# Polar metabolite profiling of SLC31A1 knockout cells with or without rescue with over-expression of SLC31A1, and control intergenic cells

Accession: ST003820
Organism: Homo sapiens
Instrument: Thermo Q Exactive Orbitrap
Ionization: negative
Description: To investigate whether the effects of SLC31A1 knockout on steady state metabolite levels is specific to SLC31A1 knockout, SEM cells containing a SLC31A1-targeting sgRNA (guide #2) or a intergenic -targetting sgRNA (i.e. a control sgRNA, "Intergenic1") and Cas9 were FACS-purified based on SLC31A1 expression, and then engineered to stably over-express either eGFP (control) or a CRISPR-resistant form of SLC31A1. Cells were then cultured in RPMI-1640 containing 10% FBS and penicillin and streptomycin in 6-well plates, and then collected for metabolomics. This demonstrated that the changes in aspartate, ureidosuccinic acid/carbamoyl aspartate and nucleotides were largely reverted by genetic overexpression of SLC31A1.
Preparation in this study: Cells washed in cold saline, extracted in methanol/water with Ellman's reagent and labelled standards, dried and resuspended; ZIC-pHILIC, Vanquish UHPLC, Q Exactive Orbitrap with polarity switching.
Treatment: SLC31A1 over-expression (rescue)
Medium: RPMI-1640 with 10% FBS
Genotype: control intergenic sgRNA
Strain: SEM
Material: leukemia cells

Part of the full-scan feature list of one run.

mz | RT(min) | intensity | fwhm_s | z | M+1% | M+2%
94.981 | 0.18 | 1.4e7 | 6 | - | - | -
153.997 | 0.23 | 4.2e6 | 21 | - | - | -
94.981 | 0.48 | 1.6e7 | 15 | - | - | -
94.981 | 0.68 | 1.7e7 | 9 | - | - | -
153.997 | 0.83 | 3.9e6 | 7 | - | - | -
94.981 | 0.90 | 1.7e7 | 11 | - | - | -
153.997 | 0.98 | 3.7e6 | 6 | - | - | -
94.981 | 1.38 | 1.8e7 | 8 | - | - | -
94.981 | 1.49 | 1.7e7 | 19 | - | - | -
885.550 | 1.63 | 1.0e7 | 14 | 1 | 55 | -
788.546 | 1.65 | 5.4e6 | 21 | - | - | -
339.200 | 1.68 | 3.3e7 | 13 | 1 | 20 | 4
325.184 | 1.71 | 1.8e8 | 13 | 1 | 19 | 4
374.245 | 1.71 | 1.8e7 | 16 | 1 | 24 | 4
820.572 | 1.71 | 7.9e6 | 35 | - | - | -
846.587 | 1.71 | 5.1e6 | 30 | 1 | 44 | -
792.540 | 1.71 | 4.7e6 | 22 | 1 | 40 | 20
311.169 | 1.73 | 2.8e8 | 14 | 1 | 18 | 4
297.153 | 1.75 | 1.9e8 | 14 | 1 | 18 | 4
298.943 | 1.75 | 4.9e7 | 8 | 1 | 4 | 7
283.264 | 1.76 | 1.3e7 | 19 | - | - | -
309.153 | 1.76 | 4.8e6 | 12 | 1 | 23 | -
255.233 | 1.79 | 2.4e7 | 14 | 1 | 16 | -
735.173 | 1.79 | 2.3e7 | 13 | 1 | 38 | 16
721.158 | 1.79 | 1.7e7 | 13 | 1 | 41 | 18
265.029 | 1.79 | 1.3e7 | 13 | 1 | 14 | 6
749.189 | 1.79 | 1.1e7 | 13 | 1 | 46 | 16
335.009 | 1.79 | 6.7e6 | 11 | 1 | 13 | 14
295.137 | 1.79 | 3.8e6 | 9 | 1 | 15 | 39
379.007 | 1.80 | 7.6e8 | 13 | 1 | 17 | 8
422.997 | 1.80 | 7.2e8 | 13 | 1 | 18 | 8
334.017 | 1.80 | 1.3e7 | 13 | - | - | -
347.034 | 1.80 | 9.8e6 | 12 | 1 | 19 | 6
153.997 | 1.81 | 2.2e8 | 14 | 1 | 7 | 5
847.000 | 1.81 | 7.9e7 | 11 | 1 | 39 | 24
350.975 | 1.81 | 7.0e7 | 13 | 1 | 14 | 9
242.013 | 1.81 | 6.9e7 | 13 | 1 | 9 | 1
306.985 | 1.81 | 4.4e7 | 13 | 1 | 13 | 10
332.006 | 1.81 | 1.1e7 | 11 | - | - | -
169.992 | 1.81 | 7.2e6 | 16 | - | - | -
349.009 | 1.81 | 7.2e6 | 12 | - | - | -
152.989 | 1.81 | 6.6e6 | 24 | - | - | -
420.034 | 1.81 | 6.1e6 | 13 | - | - | -
226.018 | 1.83 | 3.4e8 | 13 | 1 | 10 | 5
454.969 | 1.83 | 1.3e7 | 14 | 1 | 19 | 14
379.032 | 1.83 | 4.8e6 | 13 | - | - | -
423.027 | 1.83 | 4.5e6 | 13 | - | - | -
333.014 | 1.84 | 8.6e7 | 13 | - | - | -
364.985 | 1.84 | 1.4e7 | 13 | - | - | -
335.017 | 1.84 | 8.7e6 | 12 | 1 | 19 | 11
289.980 | 1.84 | 8.4e6 | 8 | 1 | 7 | 9
408.981 | 1.84 | 6.6e6 | 10 | - | - | -
180.012 | 1.84 | 4.2e6 | 13 | - | - | -
378.987 | 1.87 | 4.2e6 | 11 | - | - | -
293.176 | 1.88 | 6.6e6 | 14 | 1 | 19 | -
274.003 | 1.88 | 4.4e6 | 8 | - | - | -
393.022 | 1.88 | 4.4e6 | 12 | 1 | 14 | 14
547.964 | 1.94 | 6.8e7 | 11 | 1 | 25 | 37
258.008 | 1.94 | 1.5e7 | 8 | 1 | 10 | 4
171.139 | 1.97 | 1.0e7 | 13 | 1 | 9 | -
257.982 | 1.97 | 3.9e6 | 4 | - | - | -
157.123 | 2.00 | 3.9e7 | 10 | 1 | 9 | -
165.041 | 2.00 | 1.2e7 | 10 | 1 | 4 | 7
192.049 | 2.02 | 7.0e7 | 10 | 1 | 11 | 4
333.092 | 2.02 | 4.5e7 | 7 | 1 | 16 | 4
289.102 | 2.02 | 1.7e7 | 7 | 1 | 15 | 4
106.041 | 2.02 | 4.1e6 | 13 | - | - | -
143.108 | 2.05 | 2.6e7 | 8 | 1 | 7 | -
279.044 | 2.05 | 2.1e7 | 7 | 1 | 11 | 4
212.012 | 2.05 | 3.8e6 | 10 | - | - | -
323.034 | 2.07 | 6.3e6 | 8 | 1 | 13 | 5
242.176 | 2.10 | 1.7e7 | 6 | 1 | 14 | -
224.039 | 2.10 | 9.9e6 | 5 | 1 | 9 | 4
457.054 | 2.10 | 8.1e6 | 6 | 1 | 23 | 8
275.136 | 2.10 | 7.1e6 | 5 | 1 | 11 | -
136.040 | 2.10 | 4.4e6 | 8 | - | - | -
268.029 | 2.12 | 5.1e6 | 5 | 1 | 10 | 4
129.092 | 2.13 | 2.7e7 | 6 | 1 | 7 | -
312.055 | 2.13 | 5.1e6 | 5 | 1 | 14 | 7
138.020 | 2.16 | 4.9e6 | 19 | - | - | -
115.076 | 2.18 | 1.2e7 | 16 | 1 | 6 | -
129.056 | 2.24 | 3.9e6 | 10 | - | - | -
153.023 | 2.26 | 4.9e7 | 16 | 1 | 4 | 5
129.056 | 2.34 | 5.1e6 | 8 | 1 | 9 | -
155.986 | 2.37 | 2.7e7 | 18 | 1 | 7 | 33
161.036 | 2.37 | 1.2e7 | 18 | 1 | 10 | -
126.996 | 2.37 | 4.6e6 | 18 | - | - | -
199.976 | 2.40 | 5.1e6 | 19 | - | - | -
153.997 | 2.45 | 8.8e6 | 8 | - | - | -
138.020 | 2.48 | 6.7e6 | 8 | - | - | -
91.022 | 2.50 | 4.4e6 | 6 | - | - | -
91.022 | 2.61 | 7.8e6 | 10 | 1 | 4 | 5
153.997 | 2.64 | 9.4e6 | 16 | - | - | -
138.020 | 2.72 | 7.9e6 | 18 | - | - | -
150.990 | 2.72 | 4.6e6 | 24 | - | - | -
161.989 | 2.80 | 3.8e6 | 30 | - | - | -
261.937 | 2.87 | 3.9e6 | 14 | - | - | -
170.001 | 2.88 | 3.0e7 | 16 | 1 | 8 | 30
194.011 | 2.88 | 7.8e6 | 85 | - | - | -
126.012 | 2.88 | 4.0e6 | 14 | - | - | -
224.978 | 2.88 | 3.9e6 | 59 | 1 | 11 | -
138.020 | 2.91 | 9.1e6 | 16 | - | - | -
178.992 | 2.93 | 2.2e8 | 82 | 1 | 8 | 4
148.994 | 2.93 | 1.1e8 | 85 | 1 | 7 | -
193.008 | 2.93 | 9.0e7 | 85 | - | - | -
446.972 | 2.93 | 5.7e7 | 64 | 1 | 18 | 8
120.999 | 2.93 | 3.7e7 | 80 | 1 | 7 | -
223.985 | 2.93 | 7.3e6 | 66 | 1 | 9 | 6
147.020 | 2.93 | 6.9e6 | 42 | - | - | -
161.989 | 2.93 | 4.4e6 | 54 | - | - | -
220.018 | 2.93 | 4.4e6 | 79 | - | - | -
150.002 | 2.96 | 2.1e7 | 83 | 1 | 8 | -
122.007 | 2.96 | 1.6e7 | 59 | - | - | -
150.990 | 2.99 | 5.0e6 | 53 | - | - | -
121.029 | 3.15 | 1.0e7 | 21 | 1 | 6 | -
222.982 | 3.17 | 9.0e7 | 66 | - | - | -
138.020 | 3.17 | 9.1e6 | 10 | - | - | -
106.041 | 3.17 | 7.0e6 | 6 | - | - | -
107.036 | 3.17 | 5.5e6 | 6 | - | - | -
164.989 | 3.17 | 5.2e6 | 131 | - | - | -
172.958 | 3.17 | 4.0e6 | 6 | - | - | -
195.003 | 3.17 | 4.0e6 | 83 | - | - | -
353.049 | 3.17 | 4.0e6 | 14 | - | - | -
147.020 | 3.25 | 6.3e6 | 38 | - | - | -
152.989 | 3.33 | 3.9e7 | 8 | - | - | -
126.968 | 3.33 | 9.5e6 | 10 | - | - | -
110.991 | 3.33 | 5.8e6 | 10 | - | - | -
458.909 | 3.36 | 8.6e7 | 37 | 1 | 17 | 16
94.981 | 3.44 | 2.0e7 | 102 | - | - | -
110.991 | 3.44 | 9.1e6 | 5 | - | - | -
107.991 | 3.49 | 9.0e6 | 14 | - | - | -
138.986 | 3.49 | 4.2e6 | 8 | - | - | -
410.960 | 3.54 | 1.3e7 | 16 | - | - | -
124.991 | 3.54 | 5.2e6 | 16 | - | - | -
426.907 | 3.54 | 4.3e6 | 33 | - | - | -
94.981 | 3.65 | 1.6e7 | 5 | - | - | -
153.992 | 3.65 | 9.2e6 | 16 | - | - | -
426.967 | 3.65 | 4.6e6 | 27 | 1 | 11 | -
382.948 | 3.67 | 1.3e7 | 40 | - | - | -
520.964 | 3.67 | 1.0e7 | 11 | 1 | 16 | 14
426.937 | 3.68 | 6.5e8 | 33 | 1 | 17 | 12
292.964 | 3.68 | 5.2e7 | 40 | 1 | 11 | -
126.968 | 3.68 | 2.8e7 | 16 | - | - | -
338.957 | 3.68 | 2.2e7 | 33 | 1 | 15 | 16
186.957 | 3.68 | 1.9e7 | 41 | - | - | -
107.991 | 3.68 | 1.9e7 | 11 | - | - | -
156.959 | 3.68 | 6.7e6 | 49 | - | - | -
94.981 | 3.70 | 1.7e7 | 17 | - | - | -
136.004 | 3.70 | 3.9e6 | 30 | - | - | -
185.964 | 3.73 | 1.4e7 | 41 | - | - | -
289.953 | 3.73 | 6.6e6 | 32 | - | - | -
142.963 | 3.73 | 3.8e6 | 37 | - | - | -
426.913 | 3.76 | 3.8e6 | 16 | - | - | -
154.963 | 3.78 | 7.5e7 | 49 | 1 | 8 | -
228.951 | 3.78 | 3.8e7 | 23 | - | - | -
126.968 | 3.78 | 2.9e7 | 27 | - | - | -
153.992 | 3.78 | 1.1e7 | 8 | - | - | -
294.960 | 3.78 | 6.6e6 | 33 | 1 | 16 | -
184.961 | 3.81 | 1.9e8 | 46 | - | - | -
107.991 | 3.83 | 1.8e7 | 10 | - | - | -
230.947 | 3.83 | 3.8e6 | 32 | - | - | -
153.993 | 3.86 | 1.3e7 | 5 | - | - | -
139.989 | 3.86 | 1.1e7 | 10 | - | - | -
291.957 | 3.86 | 6.3e6 | 35 | - | - | -
122.991 | 3.91 | 6.5e7 | 22 | - | - | -
110.991 | 3.91 | 4.6e7 | 22 | - | - | -
107.991 | 3.91 | 1.8e7 | 8 | - | - | -
167.004 | 3.91 | 4.8e6 | 11 | - | - | -
229.959 | 3.93 | 1.0e7 | 56 | - | - | -
124.994 | 3.94 | 1.4e7 | 71 | - | - | -
153.993 | 3.94 | 1.4e7 | 8 | - | - | -
135.986 | 3.94 | 9.5e6 | 64 | - | - | -
117.019 | 3.97 | 3.8e6 | 11 | - | - | -
822.910 | 3.99 | 9.6e6 | 46 | - | - | -
123.994 | 3.99 | 6.3e6 | 40 | - | - | -
139.989 | 4.02 | 1.9e7 | 10 | - | - | -
185.969 | 4.05 | 8.0e6 | 102 | - | - | -
416.947 | 4.05 | 5.1e6 | 22 | - | - | -
122.991 | 4.13 | 7.2e7 | 13 | - | - | -
107.991 | 4.13 | 1.8e7 | 46 | - | - | -
231.982 | 4.15 | 3.1e7 | 105 | - | - | -
813.922 | 4.15 | 3.8e6 | 19 | - | - | -
139.989 | 4.18 | 2.3e7 | 13 | - | - | -
232.973 | 4.21 | 1.7e7 | 103 | - | - | -
153.992 | 4.21 | 1.5e7 | 6 | - | - | -
258.000 | 4.23 | 7.3e6 | 25 | - | - | -
171.015 | 4.23 | 5.6e6 | 76 | - | - | -
201.992 | 4.23 | 5.3e6 | 81 | - | - | -
110.991 | 4.26 | 5.5e7 | 56 | - | - | -
138.020 | 4.26 | 2.5e7 | 37 | - | - | -
301.011 | 4.26 | 8.3e6 | 68 | - | - | -
164.017 | 4.26 | 5.2e6 | 70 | - | - | -
122.991 | 4.28 | 7.1e7 | 37 | - | - | -
275.979 | 4.28 | 6.2e7 | 105 | - | - | -
154.985 | 4.28 | 1.6e7 | 116 | - | - | -
170.995 | 4.28 | 1.2e7 | 103 | - | - | -
217.986 | 4.28 | 5.0e6 | 91 | - | - | -
244.973 | 4.31 | 8.3e6 | 38 | - | - | -
201.002 | 4.31 | 3.7e6 | 27 | - | - | -
257.959 | 4.31 | 3.7e6 | 10 | - | - | -
